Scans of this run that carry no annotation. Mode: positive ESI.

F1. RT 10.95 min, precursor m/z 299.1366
strong (>30%): 271.2311
medium (5-30%): 284.1886 240.1956 254.2211 239.2165 257.2231 282.1815 255.2400 272.2130 281.2657 226.1665 225.1505 256.2082 238.1823 212.1527 227.1670 198.1483 253.2312 211.1610
weak (<5%): 269.2217 241.2395 285.1716 283.1762 258.1803 264.2769 197.1119 199.1693

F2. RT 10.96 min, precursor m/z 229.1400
strong (>30%): 211.1823 147.0885 129.0701
medium (5-30%): 197.2084 169.2097 193.0504 212.2548 201.1239 183.1527 187.2236
weak (<5%): 83.0852 194.2066 159.1324 214.1713 199.1612 185.1817 145.1705 171.1403

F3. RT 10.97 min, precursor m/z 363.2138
strong (>30%): 327.3004 309.2752 345.3367 267.2746
medium (5-30%): 297.2962 291.2622 269.2701 281.2870 121.0667 249.2105 251.2523 285.2538 241.1996 279.2808 315.3605 225.1840 263.2715
weak (<5%): 299.2438 223.1986 239.1982 147.1351 187.1253 265.2244 207.2019 243.1690 209.2113 171.0883 201.1512

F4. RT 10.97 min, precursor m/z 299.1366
strong (>30%): 271.2282
medium (5-30%): 284.1654 240.1642 257.2044 239.1915 255.2155 282.2026 281.2302 272.2221 254.1815 226.1658 238.1838 225.1861 212.1661 198.1224 256.1951 211.1182 227.1713
weak (<5%): 253.1998 269.1968 241.1613 285.2174 283.1931 270.2055 236.2453 210.2186 199.1591 258.1944

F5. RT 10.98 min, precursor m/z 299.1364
strong (>30%): 271.2338 284.2128
medium (5-30%): 240.2046 282.2247 254.2405 257.1990 255.2666 239.1962 226.1698 272.2316 281.2534 256.2419 238.2264 225.1459 211.1595 212.1404 253.2348 269.2071
weak (<5%): 198.0933 227.1913 285.2236 241.2246 258.2875 283.1844 197.1062 270.2714

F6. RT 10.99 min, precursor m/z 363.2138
strong (>30%): 327.3069 345.3088 309.3173 267.2482
medium (5-30%): 297.2787 291.2708 281.2316 269.2425 121.1239 363.2158 315.3361 279.2626 241.2463 249.1671 251.2468 285.2735 263.2617 299.3532 223.2104 225.2419 209.1827
weak (<5%): 243.2066 147.1245 175.1376 239.2216 187.2214 273.2415 335.2642

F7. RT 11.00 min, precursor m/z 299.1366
strong (>30%): 271.2113
medium (5-30%): 284.2069 240.1892 282.1993 255.1977 239.1514 254.2001 257.1788 281.2481 226.1572 272.1882 212.1395 256.1975 225.1965 198.0997 238.1877 211.1236 227.1653 253.1895
weak (<5%): 269.1995 285.2780 241.1928 283.2380 270.1924 236.1202 197.0930

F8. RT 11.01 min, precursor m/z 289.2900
strong (>30%): 270.3321 106.1125
medium (5-30%): 88.0975 102.1182 107.1062 244.3024
weak (<5%): 89.1171

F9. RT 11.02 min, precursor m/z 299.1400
strong (>30%): 271.2139
medium (5-30%): 284.2001 240.1881 282.1898 239.1894 281.2656 257.2003 255.2043 254.2083 226.1416 272.2010 212.1883 225.1569 256.2066 238.1818 211.1100 227.1711 253.2018 198.1058
weak (<5%): 269.2130 241.2196 258.1844 267.2325 264.1924 197.1533 280.2715 285.1759 210.1330

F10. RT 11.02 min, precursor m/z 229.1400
strong (>30%): 211.0871 147.0360 129.0852
medium (5-30%): 193.1711 212.1080 194.1285 197.1232 201.0975 83.0548 176.1523 187.1275 111.0665
weak (<5%): 199.0684 214.1123 145.0799 183.0497 141.1186 186.1499 169.1573 185.1054 117.0947 71.0664 161.1708 173.0982

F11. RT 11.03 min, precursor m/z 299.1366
strong (>30%): 271.1886
medium (5-30%): 284.1696 240.1547 282.1730 255.1906 239.1480 257.1800 254.1796 281.2238 226.1340 272.1741 256.1516 211.1039 225.1293 198.1108 212.1603 238.1551 227.1569 253.1815 269.2124
weak (<5%): 241.2449 285.1106 283.1566 236.1660 280.1534 199.0847 267.1551 258.1149

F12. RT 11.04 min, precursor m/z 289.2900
strong (>30%): 106.1268
medium (5-30%): 107.1390
weak (<5%): 89.1265 226.2769 245.3110

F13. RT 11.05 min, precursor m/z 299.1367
strong (>30%): 271.1916
medium (5-30%): 284.1871 240.1796 239.1883 255.2052 282.1870 281.2488 257.1915 254.1995 226.1395 272.2131 212.1414 238.1779 211.1541 256.1729 225.1185 198.1173 227.1736 253.2015
weak (<5%): 269.2007 241.2188 285.1875 280.2665 283.2108 258.2567 210.2042 197.1309 267.1850

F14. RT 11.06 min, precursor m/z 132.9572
strong (>30%): 88.9572 101.0499
medium (5-30%): 88.1105 87.0586
weak (<5%): 93.0759 90.0039 116.0733 106.1227 119.1452

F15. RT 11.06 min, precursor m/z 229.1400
strong (>30%): 194.1265 211.1381 212.1819 176.1552 147.1164
medium (5-30%): 129.0264 193.2092 197.1970 183.0712 201.2262 173.0095 111.1032
weak (<5%): 97.1217 141.0330 117.1175 187.1291 214.0658 156.1815 199.0454 110.1105 188.1072 101.1325

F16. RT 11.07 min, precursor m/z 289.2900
strong (>30%): 106.1211
medium (5-30%): 107.1117 244.2913

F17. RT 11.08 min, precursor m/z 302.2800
strong (>30%): 285.2505 201.1453 132.0984
medium (5-30%): 202.1273 104.0872 183.1660 246.2459 131.0986 173.1482 207.1628 284.2407 228.2103 158.1285
weak (<5%): 103.1110 176.1421 225.1517 285.8753 150.0322 189.1850 155.1787 220.2523 159.1027

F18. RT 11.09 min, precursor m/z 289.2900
strong (>30%): 106.1289 88.1143 271.3384
medium (5-30%): 102.1189 107.1055
weak (<5%): 89.0833

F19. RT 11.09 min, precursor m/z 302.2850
strong (>30%): 285.2612 201.1698 132.1424
medium (5-30%): 202.1486 104.1145 183.1739 131.1522 246.2989 173.1571 103.1351 158.1482 207.1821 228.2650
weak (<5%): 176.1613 150.1205 225.2278 155.1752 258.0056 165.1333 90.0630 220.2808 141.1183

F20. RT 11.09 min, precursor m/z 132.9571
strong (>30%): 105.1065 88.9497 101.0404
medium (5-30%): 91.0904 88.0238 87.0800
weak (<5%): 90.1255 106.0422

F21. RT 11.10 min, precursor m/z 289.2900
strong (>30%): 106.1216 88.1118
medium (5-30%): 271.3332 102.1229 244.2952 107.0831
weak (<5%): 89.1089

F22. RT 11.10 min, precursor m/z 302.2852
strong (>30%): 285.3079 201.1619 132.1209
medium (5-30%): 202.1703 104.1172 131.1200 183.1653 173.1532 158.1769 103.1158 228.2754 176.1698 150.1315
weak (<5%): 207.2602 155.1341 220.1732 225.2252 90.0894 189.1232 219.2005 258.2314 115.1038 159.1517

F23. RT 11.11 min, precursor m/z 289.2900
strong (>30%): 106.1148 271.3318 88.1205
medium (5-30%): 102.1345 107.1406
weak (<5%): 89.1093

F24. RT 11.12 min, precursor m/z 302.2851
strong (>30%): 285.2354 201.1409 132.0805 202.1549
medium (5-30%): 104.0858 284.2541 183.1334 131.0832 246.2874 173.1411 158.1323 103.0872 150.0709 176.1359 228.2038 207.1580
weak (<5%): 225.2421 219.1857 90.0567 220.1946 141.0847 115.0626 258.2446 116.1260 165.1375 159.1554

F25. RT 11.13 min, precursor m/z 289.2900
strong (>30%): 107.1416
medium (5-30%): 272.1454
weak (<5%): 253.2121 205.1836 257.1251 215.2509

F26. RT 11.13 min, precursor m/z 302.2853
strong (>30%): 285.2833 201.1520 132.0833
medium (5-30%): 202.1588 104.0893 183.1609 131.1003 246.2464 158.1727 176.1265 228.2653 173.1365 207.1769 150.1444
weak (<5%): 165.2021 90.1229 115.0684 220.1358 219.1785

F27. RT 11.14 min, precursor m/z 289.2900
strong (>30%): 106.1252 88.1137
medium (5-30%): 107.1110
weak (<5%): 226.2444

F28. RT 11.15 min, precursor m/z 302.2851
strong (>30%): 285.2319 201.1327 132.0986 202.1498
medium (5-30%): 104.0767 183.1567 284.3427 131.1007 246.2851 103.0920 158.1440 173.1553 176.1399 228.2518 150.1727
weak (<5%): 207.1357 225.1891 155.1117 220.2366 258.2968 165.2147 219.1865 90.0431 141.1796 115.1150 116.1130 189.1522

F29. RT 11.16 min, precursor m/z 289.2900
strong (>30%): 88.1239 102.1293
medium (5-30%): 107.1231 89.1253
weak (<5%): 103.1023

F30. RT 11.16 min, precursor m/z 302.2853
strong (>30%): 285.2515 201.1662 132.1021 202.1324
medium (5-30%): 104.1180 183.1330 131.1473 246.2874 158.1328 173.1385 103.0859 228.2231
weak (<5%): 207.1261 155.1592 220.1800 258.2849 90.1211 115.0858 141.0788 165.1627 219.1551 225.2133 170.1832 159.1127 116.1426

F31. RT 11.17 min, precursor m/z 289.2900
strong (>30%): 106.1356 88.1158
medium (5-30%): 107.1061
weak (<5%): 245.3040

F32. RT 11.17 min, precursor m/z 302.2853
strong (>30%): 201.1396 285.2729 132.1029 202.1396
medium (5-30%): 104.1012 183.1399 131.1056 246.2757 284.3575 173.1676 158.1327 103.0744 176.1263 228.2675 240.2859 150.1124 207.1741
weak (<5%): 155.1463 258.2643 220.2109 159.1478 141.1379 170.2195 115.0750 129.1215 116.1490 219.2580 189.2227

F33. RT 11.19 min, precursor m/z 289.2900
strong (>30%): 107.1417
medium (5-30%): 245.2938
weak (<5%): 257.2339 272.2079 188.1528 202.2601 185.1890 259.2340 275.1274 107.8993

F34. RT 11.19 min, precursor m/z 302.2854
strong (>30%): 201.1120 285.2204 132.0922 202.1499
medium (5-30%): 104.0680 131.0979 183.1435 284.3412 246.2155 158.0955 103.0802 173.1338 228.2289 176.1116 150.1071 240.2823
weak (<5%): 141.1058 220.1573 207.2292 115.0757 225.2083 159.1567 219.0579 116.1412 165.1755 129.0895 127.1124 189.1277

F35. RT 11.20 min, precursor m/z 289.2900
strong (>30%): 270.3352 106.1299
medium (5-30%): 271.3171 88.0985 102.1302 107.1140

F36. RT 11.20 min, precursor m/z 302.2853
strong (>30%): 201.1377 132.1103 285.2271 202.1508 104.1059
medium (5-30%): 131.1313 183.1525 246.2999 284.3162 173.1554 158.1342 103.0992 176.1790 228.2329 150.0996 155.2037
weak (<5%): 207.1861 258.2369 141.1752 220.1839 115.0919 225.2107 159.1530 219.1813 129.0944 116.0983 184.1992

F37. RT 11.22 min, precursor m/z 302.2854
strong (>30%): 201.1532 132.1252 285.2919 202.1645 104.1276
medium (5-30%): 131.1422 183.1856 246.2822 173.1738 158.1642 103.1317 228.2618 150.1185
weak (<5%): 155.1405 220.2495 90.1006 258.2843 159.1569 115.1111 127.1385 219.1364 225.2112 101.0715 129.1004 122.1591 89.1270

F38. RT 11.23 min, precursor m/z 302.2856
strong (>30%): 201.1648 132.1380 285.2954 202.1526
medium (5-30%): 104.1136 131.1565 183.1611 246.3002 173.1508 158.1767 103.1295 228.2407 176.1472 150.1281
weak (<5%): 141.1551 258.2696 159.1332 90.0642 219.1236 115.1259 225.2326 116.1419 157.1653

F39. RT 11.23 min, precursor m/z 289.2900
strong (>30%): 271.3374
medium (5-30%): 107.1341 89.0966

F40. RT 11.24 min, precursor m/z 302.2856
strong (>30%): 201.1226 132.0938 285.2357 202.1278 104.0627
medium (5-30%): 183.1489 131.1020 246.2464 158.1560 173.1023 103.0889 228.2002 176.1242 150.0952 155.0934
weak (<5%): 220.1940 240.2126 159.1147 141.0999 115.0840 219.0955 90.0656 170.1947 258.2239 129.0420 116.1358 184.1392 189.1098

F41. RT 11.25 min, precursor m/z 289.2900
strong (>30%): 106.1183
medium (5-30%): 102.1197 107.1393
weak (<5%): 226.2823 89.1157

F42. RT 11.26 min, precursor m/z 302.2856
strong (>30%): 201.1431 132.0815 285.2433 202.1135
medium (5-30%): 104.0891 183.1031 131.1152 246.2447 173.0993 103.0824 158.1422 284.3390 176.1539 228.2282 150.0654
weak (<5%): 220.1941 155.1131 141.1230 90.0276 207.2108 115.0880 159.1024 240.2902 219.1458 129.0769 116.0917

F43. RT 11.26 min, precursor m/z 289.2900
strong (>30%): 106.1283 271.3006
medium (5-30%): 244.3058 107.1163
weak (<5%): 89.1250 245.3073

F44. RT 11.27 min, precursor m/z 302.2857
strong (>30%): 201.1378 132.0916 285.2313 202.1414 104.0714
medium (5-30%): 131.1090 183.1264 246.2416 173.1214 158.1201 103.0818 228.2157 150.0872 176.1162
weak (<5%): 155.1112 141.1138 240.2386 220.1822 159.1148 207.2265 90.0772 115.0848 219.1937 129.0800 258.2664 116.0844 127.1244 122.0993

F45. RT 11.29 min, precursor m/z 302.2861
strong (>30%): 201.1973 132.1561 285.2820 202.2073 104.1266
medium (5-30%): 131.1733 183.1990 246.2895 173.1986 158.1797 176.2163 150.1841
weak (<5%): 155.1849 141.1598 207.1676 219.2306 258.3036 225.2812 157.1727 122.1291 184.1475

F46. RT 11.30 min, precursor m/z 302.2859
strong (>30%): 201.1640 132.1162 202.1733 285.3033
medium (5-30%): 104.1043 183.1662 131.1252 246.2682 158.1564 173.1484 228.2757 150.1137 176.1971 155.1712
weak (<5%): 90.1247 220.1841 141.1288 129.0975 219.1842 159.1475 116.1493 258.2628 99.0982

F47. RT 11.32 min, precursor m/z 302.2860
strong (>30%): 201.1745 132.1236 202.1656 285.2828 104.1117
medium (5-30%): 131.1439 183.1614 246.2920 173.1906 103.1147 158.1812 176.2087 228.2352 150.1425 220.1911
weak (<5%): 90.0998 155.1537 141.1442 219.1623 258.2819 159.1581 207.2017 184.1571 122.1150 113.1510 127.1639 157.1964

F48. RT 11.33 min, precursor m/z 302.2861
strong (>30%): 201.1570 132.1264 202.1534 104.1277 285.2481
medium (5-30%): 131.1330 183.1783 246.3034 158.1636 103.1103 173.1647 176.1743 228.2764 150.1137
weak (<5%): 155.1402 240.3040 219.1591 90.0747 115.1113 258.2486 159.1320 170.1766 99.1256 116.1468 207.1884

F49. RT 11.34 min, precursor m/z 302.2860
strong (>30%): 132.1280 201.1958 202.1670 104.1273
medium (5-30%): 131.1375 285.2599 183.1638 246.2867 173.1628 158.1426 103.1280 176.1478 284.3338 228.2809 150.1353
weak (<5%): 90.0782 258.2280 220.2476 115.1480 159.1606 170.2095 116.1329 99.1009 219.1669 157.1007 129.1113

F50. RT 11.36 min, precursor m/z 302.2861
strong (>30%): 132.0958 201.1422 202.1469 104.1043
medium (5-30%): 131.1157 183.1361 158.1466 285.2515 246.2793 103.1124 173.1315 284.3511 150.0857 176.1641 228.2147
weak (<5%): 141.1679 240.2133 115.0921 155.1301 258.2809 129.0647 220.2314 219.2644 116.1014 159.0984 127.1336 122.1536 157.1026

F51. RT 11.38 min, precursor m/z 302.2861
strong (>30%): 132.1239 201.1325 202.1639 104.0910
medium (5-30%): 131.1254 183.1481 246.2948 158.1518 103.1027 176.1131 285.2768 173.2232 150.1028 228.2346
weak (<5%): 155.1613 240.2725 90.0916 258.2319 141.1239 170.1708 159.1255 220.1942 129.1554 122.1627 219.2411 214.2182

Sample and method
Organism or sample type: Homo sapiens
Instrument: LTQ Orbitrap Velos (Thermo Scientific)
Study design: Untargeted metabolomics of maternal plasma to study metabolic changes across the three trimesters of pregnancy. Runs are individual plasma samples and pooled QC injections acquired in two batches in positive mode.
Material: maternal plasma
Project: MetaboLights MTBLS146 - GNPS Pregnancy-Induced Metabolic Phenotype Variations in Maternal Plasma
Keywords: Homo sapiens
